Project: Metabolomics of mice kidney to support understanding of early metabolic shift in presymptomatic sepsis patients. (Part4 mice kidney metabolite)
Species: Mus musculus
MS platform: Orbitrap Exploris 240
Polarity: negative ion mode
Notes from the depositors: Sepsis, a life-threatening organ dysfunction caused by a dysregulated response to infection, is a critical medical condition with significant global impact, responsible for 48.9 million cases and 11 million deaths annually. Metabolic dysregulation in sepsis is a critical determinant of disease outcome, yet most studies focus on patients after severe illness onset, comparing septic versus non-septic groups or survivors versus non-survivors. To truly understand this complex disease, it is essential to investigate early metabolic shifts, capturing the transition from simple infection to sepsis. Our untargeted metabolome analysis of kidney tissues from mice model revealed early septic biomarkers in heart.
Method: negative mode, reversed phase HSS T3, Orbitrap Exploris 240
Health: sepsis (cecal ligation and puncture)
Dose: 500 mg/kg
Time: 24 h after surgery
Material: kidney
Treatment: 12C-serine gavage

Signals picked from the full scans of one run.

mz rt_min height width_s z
527.270 7.20 2.1e5 3 1
449.254 7.20 1.0e5 3 -
459.283 7.20 8.2e4 3 1
415.235 7.20 7.0e4 3 -
476.273 7.20 6.4e4 3 -
388.245 7.20 6.1e4 4 -
342.240 7.20 5.9e4 3 -
378.217 7.20 5.2e4 3 -
243.124 7.21 2.3e5 3 1
413.277 7.21 6.3e4 3 -
529.250 7.21 5.1e4 5 -
531.206 7.22 9.8e4 3 -
543.265 7.22 6.5e4 3 -
335.111 7.22 5.9e4 3 -
406.198 7.23 1.2e5 3 1
575.270 7.23 8.5e4 3 -
211.098 7.24 2.8e5 4 -
183.005 7.24 1.3e5 3 -
167.108 7.24 8.5e4 4 -
461.205 7.24 6.9e4 3 -
360.239 7.24 5.0e4 4 -
185.082 7.25 1.3e5 5 -
115.921 7.25 1.0e5 23 -
249.032 7.25 1.0e5 3 -
309.963 7.27 3.0e5 3 1
390.240 7.27 2.1e5 4 1
484.153 7.27 1.7e5 3 -
299.934 7.27 1.5e5 3 -
611.414 7.27 1.4e5 3 -
504.233 7.27 6.6e4 4 -
301.932 7.27 5.9e4 3 -
270.020 7.28 2.7e5 3 -
299.096 7.28 6.2e4 4 -
223.028 7.29 2.5e5 3 -
332.020 7.29 1.8e5 3 -
125.097 7.29 1.8e5 3 -
339.956 7.29 1.5e5 3 -
321.991 7.29 1.1e5 3 -
209.080 7.29 1.0e5 3 -
287.023 7.29 9.4e4 3 -
